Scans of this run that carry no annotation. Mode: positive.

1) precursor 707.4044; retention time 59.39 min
Product m/z,relative abundance
184.052,515
185.090,45
322.043,322
351.368,999
352.103,25
366.422,22
368.367,22
561.665,22
563.719,20
564.742,45
565.686,241
566.684,107
583.709,26
587.697,28
609.663,46
649.762,24
651.651,21
688.064,26
688.898,113
690.289,742
691.002,20

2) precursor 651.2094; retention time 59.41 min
Product m/z,relative abundance
184.126,87
255.205,80
327.376,58
341.375,123
352.404,48
464.488,64
465.538,74
477.540,64
519.606,70
520.627,60
537.656,76
538.454,65
576.662,51
590.720,156
591.608,136
593.603,183
594.525,488
595.492,744
604.776,94
607.779,69
614.713,50
615.723,64
618.767,53
619.713,141
623.826,56
632.736,999
633.692,790
634.679,84

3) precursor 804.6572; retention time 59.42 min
Product m/z,relative abundance
125.000,21
146.981,40
164.008,34
184.073,999
185.076,146
186.077,114
187.080,25
386.277,20
390.277,27
415.319,116
621.469,22
663.530,72

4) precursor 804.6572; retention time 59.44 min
Product m/z,relative abundance
184.018,141
186.104,36
309.324,35
385.374,34
386.292,70
387.344,29
388.310,35
389.702,30
390.328,999
415.361,485
416.310,74
418.381,81
419.478,126
420.377,115
536.653,28
549.596,21
605.710,165
619.657,527
635.590,168
663.615,395
745.648,289
746.787,64
748.661,22
761.624,173
769.171,30
772.828,31
786.769,415
787.765,74

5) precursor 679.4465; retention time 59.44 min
Product m/z,relative abundance
95.086,23
109.101,33
184.072,193
185.075,34
416.240,21
493.247,46
509.282,33
510.284,165
511.288,199
549.311,49
565.346,27
566.345,416
567.348,999
605.372,21
622.404,23
623.410,161

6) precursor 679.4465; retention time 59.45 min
Product m/z,relative abundance
341.302,66
538.720,80
566.487,29
567.519,109
621.510,51
622.538,348
623.520,999
624.372,33
660.934,79
661.686,175
662.680,123

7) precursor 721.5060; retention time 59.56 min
Product m/z,relative abundance
184.082,999
185.042,195
186.122,26
580.682,32
581.641,57
607.549,31
663.520,409
705.704,23

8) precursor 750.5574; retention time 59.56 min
Product m/z,relative abundance
184.100,315
185.151,111
186.076,121
284.357,21
359.286,119
361.421,204
364.311,999
365.140,103
387.383,496
390.350,686
392.329,901
412.322,65
459.317,29
565.776,32
587.634,21
607.616,37
609.676,257
626.655,61
627.707,49
652.737,24
663.594,428
664.633,53
672.272,23
706.697,22
707.655,709
708.627,28
732.791,487
733.715,48

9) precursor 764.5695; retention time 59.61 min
Product m/z,relative abundance
102.128,114
125.000,30
184.073,999
185.076,230
186.077,93

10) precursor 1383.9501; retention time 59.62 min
Product m/z,relative abundance
305.333,554
523.252,179
733.609,235
802.091,310
859.268,215
1020.864,999
1127.721,387
1182.943,756
1214.135,205
1219.360,673
1237.316,615
1324.897,137
1332.064,523
1335.315,589
1350.715,169
1365.876,136
1381.035,169

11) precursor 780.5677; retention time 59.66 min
Product m/z,relative abundance
184.135,26
365.413,20
387.358,192
388.367,362
389.371,230
390.390,34
391.409,41
392.382,684
393.375,999
394.363,456
418.387,26
419.360,22
638.709,50
639.682,396
721.656,51
761.777,31
762.691,349
763.635,21

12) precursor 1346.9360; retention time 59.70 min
Product m/z,relative abundance
639.929,90
655.810,129
656.781,386
657.719,454
666.963,321
722.610,159
739.644,136
741.811,108
761.603,68
762.656,645
763.792,319
885.890,202
896.789,69
906.829,99
981.916,999
1023.522,99
1047.643,87
1143.094,220
1143.929,769
1148.476,132
1215.888,168
1241.007,60
1252.551,97
1310.410,113
1316.785,43
1329.583,97

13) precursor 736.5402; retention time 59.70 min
Product m/z,relative abundance
124.999,24
184.073,999
185.076,245
186.077,125
294.314,291
295.318,324
296.322,70
327.065,24
495.261,53
551.327,108
607.390,56

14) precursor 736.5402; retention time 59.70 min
Product m/z,relative abundance
184.092,483
185.020,105
186.094,29
283.328,21
296.334,65
607.503,58
663.576,999
664.620,43
701.814,32
718.746,38
719.748,32

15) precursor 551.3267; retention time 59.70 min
Product m/z,relative abundance
383.140,51
384.144,74
439.203,190
440.206,418
495.265,285
496.268,999
551.328,46

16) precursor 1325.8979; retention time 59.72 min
Product m/z,relative abundance
439.318,81
440.261,47
495.343,369
496.326,274
497.250,116
551.455,101
552.469,232
553.492,181
566.705,69
607.487,169
608.537,350
609.552,123
663.505,865
664.504,999
665.516,619
666.117,21
744.977,31
761.489,20
762.789,244
1041.939,20
1074.158,23
1161.214,23
1268.061,22
1298.082,24

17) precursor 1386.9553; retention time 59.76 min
Product m/z,relative abundance
408.272,135
435.366,105
485.804,94
571.501,763
649.574,131
689.523,999
709.559,215
748.664,852
785.719,467
793.144,187
820.561,129
821.801,450
978.355,111
1021.898,575
1023.042,260
1098.977,156
1144.627,190
1182.979,354
1183.815,251
1186.002,364
1246.063,237
1252.274,161
1369.561,696

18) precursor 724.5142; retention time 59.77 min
Product m/z,relative abundance
184.061,125
185.062,57
302.341,32
311.326,565
361.322,190
364.366,443
438.453,26
459.353,28
568.574,29
578.508,24
583.645,30
599.742,45
600.670,60
601.380,24
609.574,73
626.622,46
663.666,132
664.508,274
665.570,999
666.675,40
668.615,24
681.680,777
682.814,23
706.047,99
706.826,204
707.754,65

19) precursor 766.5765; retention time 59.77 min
Product m/z,relative abundance
184.077,166
185.075,55
186.144,48
377.383,34
378.359,999
389.375,364
390.408,119
406.393,45
585.709,73
586.799,83
603.780,29
611.726,37
625.631,497
668.698,30
707.622,175
723.599,73
748.727,241
749.700,71

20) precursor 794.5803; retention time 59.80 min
Product m/z,relative abundance
184.091,938
526.414,130
653.668,999
663.624,33
735.786,127

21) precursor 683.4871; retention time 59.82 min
Product m/z,relative abundance
165.042,156
217.935,197
266.275,538
290.099,179
291.236,306
309.356,271
341.130,186
344.322,139
403.099,148
409.243,177
417.511,347
429.179,423
537.702,375
539.038,189
547.696,195
548.350,279
557.408,303
559.684,230
571.462,151
579.615,255
581.893,179
592.758,209
593.365,149
599.488,212
627.460,264
664.834,999
665.727,437
666.559,607

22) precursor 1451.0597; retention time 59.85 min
Product m/z,relative abundance
333.942,66
404.875,93
481.252,93
590.146,68
605.666,591
606.716,999
607.885,150
705.781,256
721.089,140
747.780,371
748.538,185
788.707,214
796.680,231
814.946,193
816.759,93
850.728,93
900.889,219
930.946,164
1159.956,152
1172.114,95
1234.694,112
1260.285,90
1284.022,66
1289.772,81
1358.974,125
1407.344,113
1430.062,146
1433.907,161

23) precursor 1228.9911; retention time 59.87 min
Product m/z,relative abundance
419.792,171
422.685,238
512.423,70
548.742,276
566.902,310
568.843,483
584.788,201
591.264,272
601.486,295
604.487,727
607.703,248
622.567,170
694.796,105
719.641,437
770.137,114
790.269,395
984.719,65
1104.282,173
1155.041,313
1169.151,556
1211.067,999

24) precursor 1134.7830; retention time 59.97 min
Product m/z,relative abundance
310.376,168
311.344,319
335.942,306
471.058,337
502.013,252
569.520,124
602.412,121
606.621,248
646.487,777
664.699,91
736.237,199
738.399,171
750.764,492
774.420,999
785.734,318
799.830,326
804.022,167
885.536,237
932.052,129
970.754,241
1019.118,434
1102.776,234
1106.867,157

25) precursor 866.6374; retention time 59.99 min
Product m/z,relative abundance
184.118,999
185.129,280
186.102,71
204.245,122
244.118,60
262.141,330
474.534,71
506.566,30
584.556,35
610.373,31
611.750,271
637.034,34
655.531,74
679.783,70
681.747,856
683.706,29
735.718,29
748.710,27
768.758,72
779.577,35
784.681,62
806.793,62
807.796,71
830.888,65
834.860,120
848.152,48
849.031,212
849.866,91

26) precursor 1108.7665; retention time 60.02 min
Product m/z,relative abundance
275.729,106
325.338,227
351.432,220
407.317,144
445.107,59
471.528,96
480.537,57
506.701,322
508.248,999
514.618,142
518.354,243
534.492,79
543.930,153
604.715,222
622.827,308
629.504,143
664.803,144
738.951,456
743.769,303
757.613,84
768.663,239
784.581,133
824.605,143
842.535,170
876.890,325
989.902,272
1048.898,229
1091.071,514

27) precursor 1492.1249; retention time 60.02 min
Product m/z,relative abundance
97.100,45
99.981,30
106.882,48
164.872,30
169.917,40
184.073,528
185.075,54
213.272,27
265.251,71
291.706,34
333.930,33
381.460,34
455.472,31
479.218,38
492.037,32
495.243,130
551.300,88
605.548,999
606.551,927
608.383,39
1074.589,33
1084.461,33
1262.720,65
1269.433,44

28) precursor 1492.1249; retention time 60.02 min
Product m/z,relative abundance
605.680,999
606.681,839
746.654,579
747.692,538

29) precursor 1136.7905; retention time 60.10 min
Product m/z,relative abundance
255.789,362
264.250,225
309.284,367
341.884,278
411.482,444
483.487,327
498.552,636
506.441,176
523.553,525
524.472,340
578.392,240
590.385,245
632.791,359
650.962,235
757.728,350
775.411,186
859.817,477
910.092,142
972.645,191
974.940,861
984.336,185
986.709,532
1018.082,288
1076.991,287
1079.774,356
1102.037,343
1104.997,171
1119.166,999

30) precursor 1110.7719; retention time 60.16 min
Product m/z,relative abundance
329.241,237
348.298,106
439.385,89
465.553,147
498.455,440
577.727,100
595.953,87
612.846,105
624.700,166
725.641,82
826.877,142
852.446,187
854.818,193
863.960,126
867.938,251
894.830,101
911.832,84
949.206,161
995.167,113
997.911,130
999.110,111
1009.028,87
1013.036,103
1051.171,165
1067.253,91
1074.285,103
1093.213,999
1094.117,170

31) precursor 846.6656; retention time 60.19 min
Product m/z,relative abundance
184.066,435
184.782,40
283.324,51
506.493,33
507.451,74
552.537,29
589.647,22
590.628,38
591.583,173
660.784,27
661.732,999
662.894,52
663.647,70
684.751,20
702.614,33
705.676,755
758.752,27
759.827,24
772.418,26
773.758,20
786.863,76
787.664,262
788.716,627
789.729,26
802.650,30
803.679,23
829.021,124
829.778,85

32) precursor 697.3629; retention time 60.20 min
Product m/z,relative abundance
305.339,177
323.356,999
340.030,282
566.704,93
679.121,89
680.358,785

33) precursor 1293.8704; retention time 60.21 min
Product m/z,relative abundance
309.891,141
544.648,126
586.983,596
604.769,196
655.476,228
687.564,238
690.363,199
718.882,115
766.881,264
779.737,200
838.963,168
904.451,167
910.275,216
929.028,524
974.152,235
987.196,126
1056.276,162
1090.833,999
1091.781,292
1101.835,160
1132.035,173
1153.828,198
1214.340,219
1234.168,187
1257.337,268
1262.540,265
1275.460,237
1276.248,383

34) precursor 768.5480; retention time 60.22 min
Product m/z,relative abundance
184.055,20
378.359,27
379.359,35
605.729,20
627.640,999
628.299,42
645.696,29
709.673,133
725.615,590

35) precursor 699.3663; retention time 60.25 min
Product m/z,relative abundance
305.360,84
306.360,71
323.384,608
324.384,227
325.379,301
339.992,98
341.189,47
342.156,124
568.815,80
679.675,39
681.109,269
682.332,999

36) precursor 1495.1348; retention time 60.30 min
Product m/z,relative abundance
605.611,479
606.638,999
607.630,795
608.619,274
706.688,32
707.714,20
746.660,314
747.676,548
748.706,560
749.692,182
788.689,26
789.734,27

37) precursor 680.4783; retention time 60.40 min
Product m/z,relative abundance
353.201,21
365.428,22
371.682,22
424.471,25
427.520,25
550.550,31
603.987,34
624.483,65
627.451,46
644.753,48
645.892,41
662.648,271
663.605,999
664.442,38

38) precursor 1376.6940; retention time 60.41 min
Product m/z,relative abundance
406.444,316
478.502,204
502.526,390
635.564,176
735.493,301
740.666,256
769.600,279
771.928,309
784.775,235
788.814,193
790.453,624
791.844,685
792.760,171
876.892,448
971.507,355
1009.375,999
1011.866,373
1023.247,249
1066.958,299
1107.472,261
1110.141,195
1172.972,512
1189.386,547
1319.121,249
1321.493,450
1345.245,263
1358.222,187
1359.643,787

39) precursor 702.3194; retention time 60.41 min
Product m/z,relative abundance
184.073,31
265.252,23
266.283,28
311.257,90
313.273,87
339.289,999
364.260,158
702.322,503

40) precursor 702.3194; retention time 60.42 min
Product m/z,relative abundance
339.302,232
364.282,999
365.181,25
390.321,96
392.328,90
584.818,35
683.873,70
684.684,227
685.659,26

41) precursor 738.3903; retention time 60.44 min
Product m/z,relative abundance
184.056,71
185.092,30
264.280,41
311.356,43
361.365,169
378.284,588
400.352,79
441.391,25
459.369,32
482.483,52
558.653,98
575.816,41
576.647,32
597.687,49
607.611,63
614.765,47
640.591,56
663.508,909
664.599,67
665.631,94
680.665,43
682.010,25
694.892,67
695.621,999
696.318,79
719.718,89
720.660,246
721.710,57

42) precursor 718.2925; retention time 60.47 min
Product m/z,relative abundance
184.073,999
326.276,21
339.288,73
340.292,118
341.294,67
577.515,125

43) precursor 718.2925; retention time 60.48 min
Product m/z,relative abundance
184.084,288
325.353,32
326.386,34
339.320,216
340.335,224
341.305,24
364.439,32
365.349,28
378.333,999
379.339,979
380.299,139
392.360,164
393.347,196
394.287,27
478.488,28
576.804,21
577.655,451
699.700,329
700.695,102

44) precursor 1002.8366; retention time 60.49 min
Product m/z,relative abundance
309.278,134
311.294,124
340.393,999

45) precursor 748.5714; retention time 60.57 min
Product m/z,relative abundance
184.039,780
185.025,130
186.056,56
364.275,65
385.380,26
605.669,99
606.693,142
607.670,999
624.723,28
730.741,61

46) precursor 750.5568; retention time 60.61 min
Product m/z,relative abundance
184.173,208
185.193,37
186.063,81
269.288,39
361.390,72
364.294,837
365.345,87
387.415,194
390.310,522
392.433,418
478.658,43
484.342,60
558.801,51
565.742,56
605.776,41
607.761,278
608.762,230
609.740,999
626.726,58
649.671,46
663.588,467
692.686,39
707.661,197
708.397,46
714.813,38
732.045,141
732.755,585
733.872,38

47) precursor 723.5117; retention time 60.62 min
Product m/z,relative abundance
184.137,181
185.109,29
186.077,64
364.423,30
552.638,21
577.521,24
599.661,97
607.687,21
608.643,30
611.490,22
662.951,21
663.624,318
664.625,999
665.640,43
667.624,117
676.921,29
690.871,28
705.035,46
705.790,130
706.664,75

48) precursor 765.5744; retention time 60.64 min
Product m/z,relative abundance
125.000,31
184.073,999
185.076,334
186.077,256
187.081,34
262.252,161
263.255,103
667.469,21

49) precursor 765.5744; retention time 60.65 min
Product m/z,relative abundance
184.049,999
185.068,369
186.023,209
187.077,36
262.189,267
263.208,169
340.371,97
378.246,62
379.336,136
388.361,61
580.657,100
584.642,538
585.734,573
586.720,146
587.750,75
602.746,147
603.760,126
624.600,181
641.629,35
663.885,38
667.584,210
705.739,40
709.695,41
722.717,41
729.817,40
733.518,32
746.798,61
747.795,121

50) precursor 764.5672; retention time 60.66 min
Product m/z,relative abundance
125.000,23
184.073,999
185.076,230
186.077,109
262.252,80

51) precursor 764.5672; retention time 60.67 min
Product m/z,relative abundance
184.070,999
185.062,241
186.177,110
262.326,112
378.396,71
387.438,33
579.733,85
584.756,212
586.765,38
602.810,71
623.684,68
746.904,31

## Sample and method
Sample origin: Homo sapiens
Acquired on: LTQ Orbitrap Velos
Method: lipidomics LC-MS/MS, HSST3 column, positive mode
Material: primary lung fibroblasts
Time: 36 h
Treatment: mock infection (control)
Project: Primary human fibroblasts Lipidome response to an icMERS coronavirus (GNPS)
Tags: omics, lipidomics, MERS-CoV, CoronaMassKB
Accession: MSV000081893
